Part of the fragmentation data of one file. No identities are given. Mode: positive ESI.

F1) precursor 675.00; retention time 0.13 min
strong (>30%): 332.1027
medium (5-30%): 658.1110 657.0722 560.9952 528.0470 440.0122
weak (<5%): 639.0689 546.0765 510.0222 441.0320 431.0967 314.0737 234.9990

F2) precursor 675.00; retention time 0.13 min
strong (>30%): 332.1274
medium (5-30%): 658.1155 657.0759 561.0332 528.0509 440.0098
weak (<5%): 639.0726 546.0807 510.0305 441.0271 431.0970 314.0769 234.9993

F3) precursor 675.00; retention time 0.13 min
strong (>30%): 332.1260
medium (5-30%): 658.1254 657.0856 561.0399 528.0552 440.0182
weak (<5%): 639.0792 546.0858 510.0346 441.0374 431.1010 314.0784 235.0013

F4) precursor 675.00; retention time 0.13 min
strong (>30%): 332.1248
medium (5-30%): 658.1315 657.0900 561.0462 528.0625 440.0226
weak (<5%): 639.0852 546.0889 510.0337 441.0420 431.1060 314.0829 235.0050

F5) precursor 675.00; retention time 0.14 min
strong (>30%): 332.1229
medium (5-30%): 658.1355 657.0944 561.0448 528.0651 440.0244
weak (<5%): 639.0884 546.0951 510.0350 441.0450 431.1072 314.0849 235.0065

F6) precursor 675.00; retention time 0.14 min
strong (>30%): 332.1185
medium (5-30%): 658.1322 657.0928 561.0416 528.0616 440.0203
weak (<5%): 639.0845 546.0949 510.0328 441.0426 431.1071 314.0827 235.0028

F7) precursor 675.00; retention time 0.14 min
strong (>30%): 332.1146
medium (5-30%): 658.1331 657.0938 561.0385 528.0620 440.0193
weak (<5%): 639.0844 546.0997 510.0323 441.0444 431.1076 314.0830 235.0020

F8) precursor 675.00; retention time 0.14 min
strong (>30%): 332.2069
medium (5-30%): 658.1189 657.0814 528.0524 440.0147
weak (<5%): 639.0776 561.0353 546.0867 510.0222 441.0322 431.0999 314.0802 234.9954

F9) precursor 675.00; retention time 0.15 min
strong (>30%): 332.2037
medium (5-30%): 658.1205 657.0854 528.0547 440.0161
weak (<5%): 639.0785 561.0352 546.0875 510.0296 431.1010 314.0806 234.9930

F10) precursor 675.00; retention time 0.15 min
strong (>30%): 332.1990
medium (5-30%): 658.1125 657.0770 561.0308 528.0519 440.0092
weak (<5%): 639.0733 546.0837 510.0204 441.0295 431.1002 314.0790 234.9915

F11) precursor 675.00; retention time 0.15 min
strong (>30%): 332.1925
medium (5-30%): 658.1095 657.0763 561.0260 528.0502 440.0074
weak (<5%): 639.0706 546.0822 510.0218 441.0283 431.1001 314.0784 234.9912

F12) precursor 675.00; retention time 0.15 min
strong (>30%): 332.1190
medium (5-30%): 658.1074 657.0754 561.0228 528.0474 440.0070
weak (<5%): 639.0692 546.0798 510.0192 441.0283 431.1047 314.0780 234.9925

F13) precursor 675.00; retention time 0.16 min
strong (>30%): 332.1145
medium (5-30%): 658.1067 657.0756 561.0226 528.0466 440.0053
weak (<5%): 639.0640 546.0807 510.0173 441.0276 431.0994 314.0743 234.9938

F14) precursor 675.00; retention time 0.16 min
strong (>30%): 332.1115
medium (5-30%): 658.1084 657.0756 561.0223 528.0474 440.0062
weak (<5%): 639.0679 546.0819 510.0159 441.0292 431.1113 314.0746 234.9930

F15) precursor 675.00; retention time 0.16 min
strong (>30%): 332.1106
medium (5-30%): 658.1069 657.0750 561.0212 528.0472 440.0062
weak (<5%): 639.0664 546.0828 510.0207 441.0302 431.1110 314.0746 234.9921

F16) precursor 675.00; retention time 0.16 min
strong (>30%): 332.2048
medium (5-30%): 658.1097 657.0770 528.0488 440.0075
weak (<5%): 639.0690 561.0223 546.0795 510.0182 431.1021 314.0780 234.9903

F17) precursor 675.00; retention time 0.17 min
strong (>30%): 332.1334
medium (5-30%): 658.1155 657.0833 561.0302 528.0547 440.0142
weak (<5%): 639.0732 546.0859 510.0260 441.0455 431.1033 314.0795 234.9952

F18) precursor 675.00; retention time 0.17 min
strong (>30%): 332.1295
medium (5-30%): 658.1216 657.0884 561.0248 528.0568 440.0148
weak (<5%): 639.0773 546.0858 510.0268 441.0440 431.1061 314.0876 234.9956

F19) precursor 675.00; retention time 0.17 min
strong (>30%): 332.1232
medium (5-30%): 658.1113 657.0770 561.0269 528.0530 440.0103
weak (<5%): 639.0753 546.0833 510.0219 441.0289 431.1122 314.0803 234.9939

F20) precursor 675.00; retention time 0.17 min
strong (>30%): 332.1207
medium (5-30%): 658.1141 657.0802 561.0270 528.0537 440.0123
weak (<5%): 639.0775 546.0854 510.0232 441.0282 431.1030 314.0817 234.9942

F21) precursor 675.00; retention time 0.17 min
strong (>30%): 332.1198
medium (5-30%): 658.1129 657.0775 561.0242 528.0528 440.0102
weak (<5%): 639.0783 546.0850 510.0236 441.0257 431.1022 314.0801 234.9953

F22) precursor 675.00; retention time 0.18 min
strong (>30%): 332.1251
medium (5-30%): 658.1160 657.0787 561.0291 528.0557 440.0122
weak (<5%): 639.0798 546.0860 510.0232 441.0291 431.1110 314.0832 234.9993

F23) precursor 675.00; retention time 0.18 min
strong (>30%): 332.1210
medium (5-30%): 658.1214 657.0848 561.0319 528.0569 440.0085
weak (<5%): 639.0819 546.0864 510.0245 441.0248 431.1100 314.0837 234.9979

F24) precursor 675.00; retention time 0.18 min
strong (>30%): 332.1187
medium (5-30%): 658.1251 657.0865 561.0350 528.0582 440.0096
weak (<5%): 639.0839 546.0905 510.0298 441.0287 431.1129 314.0892 234.9990

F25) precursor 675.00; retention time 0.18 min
strong (>30%): 332.1160
medium (5-30%): 658.1273 657.0877 561.0054 528.0598 440.0213
weak (<5%): 639.0845 546.0899 510.0321 441.0403 431.1036 314.0858 234.9999

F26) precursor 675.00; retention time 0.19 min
strong (>30%): 332.1125
medium (5-30%): 658.0868 657.0850 561.0350 528.0553 440.0192
weak (<5%): 639.0851 546.0873 510.0298 441.0368 431.1023 314.0857 235.0013

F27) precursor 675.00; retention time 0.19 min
strong (>30%): 332.1100
medium (5-30%): 658.0848 657.0843 561.0339 528.0535 440.0173
weak (<5%): 639.0859 546.0828 510.0301 441.0370 431.0993 314.0827 235.0014

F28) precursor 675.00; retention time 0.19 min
strong (>30%): 332.1081
medium (5-30%): 658.0839 657.0856 561.0350 528.0526 440.0157
weak (<5%): 639.0824 546.0799 510.0304 441.0270 431.0980 314.0806 235.0011

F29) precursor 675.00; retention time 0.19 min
strong (>30%): 332.1037
medium (5-30%): 658.0818 657.0855 561.0309 528.0512 440.0140
weak (<5%): 639.0818 546.0778 510.0289 441.0293 431.0973 314.0843 235.0029

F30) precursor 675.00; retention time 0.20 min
strong (>30%): 332.0995
medium (5-30%): 658.0728 657.0778 561.0275 528.0465 440.0130
weak (<5%): 639.0748 546.0721 510.0225 441.0286 431.0957 314.0811 234.9997

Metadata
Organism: Xenorhabdus nematophila
Mass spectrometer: LTQ Velos
Run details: method: LTQ Velos LC-MS/MS
Data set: desferrioxamine Xenorhabdus
Accession: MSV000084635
